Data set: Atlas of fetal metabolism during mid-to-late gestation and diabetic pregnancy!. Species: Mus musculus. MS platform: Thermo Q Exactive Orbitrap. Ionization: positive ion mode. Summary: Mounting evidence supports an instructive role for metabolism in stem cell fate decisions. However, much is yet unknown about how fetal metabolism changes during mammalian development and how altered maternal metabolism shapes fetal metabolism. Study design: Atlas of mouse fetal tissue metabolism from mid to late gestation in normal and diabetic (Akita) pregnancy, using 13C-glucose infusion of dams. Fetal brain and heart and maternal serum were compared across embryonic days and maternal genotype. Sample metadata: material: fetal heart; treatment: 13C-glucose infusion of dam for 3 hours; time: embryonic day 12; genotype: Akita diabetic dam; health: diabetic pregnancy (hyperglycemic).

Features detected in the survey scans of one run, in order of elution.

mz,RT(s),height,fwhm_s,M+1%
490.073,543,1.7e4,16,-
261.121,543,1.5e4,20,-
248.053,543,1.5e4,23,-
193.095,543,1.4e4,37,-
245.090,543,1.3e4,23,-
171.088,543,1.2e4,16,-
160.108,543,1.0e4,36,-
244.079,546,7.5e4,16,-
422.978,546,4.8e4,13,-
180.087,546,3.8e4,58,-
120.966,546,2.2e4,33,-
219.027,546,2.1e4,16,-
372.045,546,1.4e4,16,-
218.125,546,8.4e3,13,-
184.024,549,4.5e4,23,-
403.004,549,3.5e4,13,-
142.009,549,3.5e4,23,-
338.076,549,3.4e4,13,-
283.967,549,3.1e4,17,-
492.008,549,2.7e4,23,-
184.102,549,2.5e4,49,-
248.087,549,2.3e4,20,-
282.100,549,1.7e4,33,-
476.093,549,1.6e4,13,-
543.075,549,1.4e4,13,-
248.076,553,8.0e4,17,29
335.073,553,6.8e4,23,-
104.080,553,6.6e4,17,-
402.056,553,6.1e4,23,27
299.970,553,5.1e4,17,-
261.985,553,4.5e4,17,-
379.936,553,4.2e4,17,-
410.122,553,3.6e4,20,-
401.918,553,2.7e4,17,-
364.100,553,2.5e4,33,-
457.925,553,1.9e4,13,-
294.082,553,1.7e4,17,-
697.216,553,1.7e4,17,-
257.149,553,1.6e4,23,-
304.079,553,1.5e4,27,-
